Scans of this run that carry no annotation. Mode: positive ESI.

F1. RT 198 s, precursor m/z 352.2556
strong (>30%): 74.0973 352.2516
medium (5-30%): 59.0625 318.2905 335.3145
weak (<5%): 317.2004 335.2733

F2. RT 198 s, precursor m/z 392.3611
strong (>30%): 149.0227 150.0262
medium (5-30%): 167.0330 168.0369 280.1632
weak (<5%): 279.1595

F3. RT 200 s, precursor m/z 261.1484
strong (>30%): 98.9771 140.0005 141.0020 159.0274
medium (5-30%): 99.9764 99.9848 101.0078 158.9989 160.0033 160.0391 162.9835 200.0539 220.1694 244.1893

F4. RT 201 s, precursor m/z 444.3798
strong (>30%): 59.0636 444.3751
medium (5-30%): 324.2278 363.3348 381.3815 409.3631 427.3425 427.3787
weak (<5%): 95.0884 185.1225 209.1922 310.2060 383.2508 395.3379

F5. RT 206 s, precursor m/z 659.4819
strong (>30%): 659.4808
medium (5-30%): 650.9677
weak (<5%): 89.0598 133.0848 177.1112 221.1378 265.1674 269.1342 309.1958 341.3437 385.3638 397.2370 524.8262 652.4243

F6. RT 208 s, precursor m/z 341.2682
strong (>30%): 99.0088 117.0183 341.2707
medium (5-30%): 71.0904 88.1176 152.0659 229.0501 229.1428 247.0541 267.2720 281.2404 281.2572 301.1416 323.2337

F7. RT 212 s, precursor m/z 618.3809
strong (>30%): 618.3842
medium (5-30%): 88.1123
weak (<5%): 119.0836 282.2489 337.2213 441.3199 455.3326 469.3604 531.2748 583.4124 583.4716 601.3571 601.4017 609.9401

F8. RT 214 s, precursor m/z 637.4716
strong (>30%): 637.4683
medium (5-30%): 581.2372 628.9547
weak (<5%): 59.0628 89.0607 133.0849 177.1093 221.1384 355.7996 359.1946 413.2733 502.8220 581.2693 601.4285

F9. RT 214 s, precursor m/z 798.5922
strong (>30%): 391.2831
medium (5-30%): 149.0225 279.1602 798.5862
weak (<5%): 167.0336 408.3114

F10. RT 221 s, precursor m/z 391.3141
strong (>30%): 149.0231
medium (5-30%): 167.0337 279.1597

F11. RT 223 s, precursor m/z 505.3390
strong (>30%): 496.8781 505.3430
medium (5-30%): 59.0627 89.0599 133.0853 177.1123 221.1401 362.2213 447.3774 488.3568 503.3036
weak (<5%): 155.1006 370.7379

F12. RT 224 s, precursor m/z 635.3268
strong (>30%): 635.3290
medium (5-30%): 523.2037 579.2667
weak (<5%): 59.0627 163.1112 219.1745 223.0522 241.1920 271.2122 279.1122 335.1764 361.0995 467.1305 467.1476

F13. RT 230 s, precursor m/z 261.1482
strong (>30%): 98.9755 140.0022 159.0302 160.0000 160.0403 201.0559
medium (5-30%): 158.9933 172.0819 244.0962

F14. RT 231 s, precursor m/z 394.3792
strong (>30%): 59.0627 150.0268 151.0304 394.3793
medium (5-30%): 116.1431 149.0213 152.0294 169.0331 264.1588 282.1650 377.3362
weak (<5%): 195.1234 281.1714 359.2924

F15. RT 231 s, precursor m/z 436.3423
strong (>30%): 391.2845 436.3413
medium (5-30%): 149.0238 279.1570 376.0258 377.1199 419.3657
weak (<5%): 113.1352 167.0309 261.0391 377.1375 401.2991 418.3698 419.3239

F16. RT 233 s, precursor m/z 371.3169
strong (>30%): 59.0618 129.0536 259.1903 354.3410
medium (5-30%): 101.0580 111.0421 147.0629 241.1808 268.9750 311.3042 312.3283 353.2094 355.0660 355.2176

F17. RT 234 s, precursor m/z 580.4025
strong (>30%): 119.0857 301.1412 302.1440 563.3722 580.4042
medium (5-30%): 429.3012 562.4933 563.4923

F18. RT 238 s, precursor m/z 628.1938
strong (>30%): 355.0686 371.1008 628.1953
medium (5-30%): 223.0628 266.9992 281.0490 297.0828 341.0170 429.0887 445.1194 593.1559 611.1690
weak (<5%): 207.0290 241.0742

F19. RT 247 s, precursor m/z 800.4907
strong (>30%): 800.4972
medium (5-30%): 149.0234 391.2849 392.2875 393.2874
weak (<5%): 59.0620 150.0269 151.0294 280.1606 409.3224 413.2733 414.2755 740.3365 797.9442

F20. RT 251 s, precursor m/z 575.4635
strong (>30%): 575.4655
medium (5-30%): 149.0218 206.0883 279.1588 280.1637 295.2263 438.4438 466.4323 558.4830
weak (<5%): 205.0829 205.0948 515.2586 522.4489 540.4819

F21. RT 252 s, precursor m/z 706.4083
strong (>30%): 706.4027
medium (5-30%): 88.1128
weak (<5%): 184.0692 219.1827 413.2638 428.2719 542.2404 617.4002 646.1823 646.2469 646.2881 662.2250 688.2195 689.4105

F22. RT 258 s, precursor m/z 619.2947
strong (>30%): 619.2955
medium (5-30%): 589.2859
weak (<5%): 117.0093 339.2495 361.1566 417.2216 473.2832 533.2213 563.2355 601.5103

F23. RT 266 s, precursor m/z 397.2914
strong (>30%): 59.0626 338.3425 397.2912
medium (5-30%): 60.0666 155.0323 173.0406 285.1651 303.2993 321.3127 339.3481

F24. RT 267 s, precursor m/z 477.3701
strong (>30%): 436.3115 477.3734
medium (5-30%): 59.0627 335.1779 376.2869 417.1643
weak (<5%): 279.1253 417.1856 459.3352 459.4018 460.2765

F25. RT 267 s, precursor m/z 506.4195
strong (>30%): 88.1130 116.1471 489.2125
medium (5-30%): 116.1390 133.0660 147.0205 387.3709 400.3120 433.1531 489.3004
weak (<5%): 123.0831

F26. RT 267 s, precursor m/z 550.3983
strong (>30%): 165.0905 429.3739 550.3935
medium (5-30%): 490.2554 515.4453 533.4662
weak (<5%): 497.4417

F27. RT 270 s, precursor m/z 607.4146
strong (>30%): 607.4155
medium (5-30%): 184.0730 338.3475 589.4750
weak (<5%): 59.0617 217.1082 270.2911 301.1425 329.1691 400.1503 547.3161 547.3541 589.5206

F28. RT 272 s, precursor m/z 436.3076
strong (>30%): 376.2896 419.1651 436.3120
medium (5-30%): 149.0236 391.2834 419.3116
weak (<5%): 374.2702 377.1246 394.3177

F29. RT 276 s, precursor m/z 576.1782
strong (>30%): 479.0802 520.1075 559.4720 576.1718
medium (5-30%): 88.1127 279.1592 279.2339 280.1626 367.3377 463.0487 503.2948 523.4493 541.4643 559.3551

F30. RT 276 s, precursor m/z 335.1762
strong (>30%): 271.2058 335.1808
medium (5-30%): 57.0761 149.0212 193.0357 215.1393 223.0488 243.1722 256.1711 269.1942 277.1429 279.1176 283.1385 290.8832

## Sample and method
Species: Homo sapiens
Study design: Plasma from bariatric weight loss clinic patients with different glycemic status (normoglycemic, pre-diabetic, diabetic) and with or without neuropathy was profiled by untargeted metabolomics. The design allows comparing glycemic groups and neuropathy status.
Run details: clinical group: diabetic; material: plasma; neuropathy: present; method: reversed-phase LC-MS positive mode QTOF
Study: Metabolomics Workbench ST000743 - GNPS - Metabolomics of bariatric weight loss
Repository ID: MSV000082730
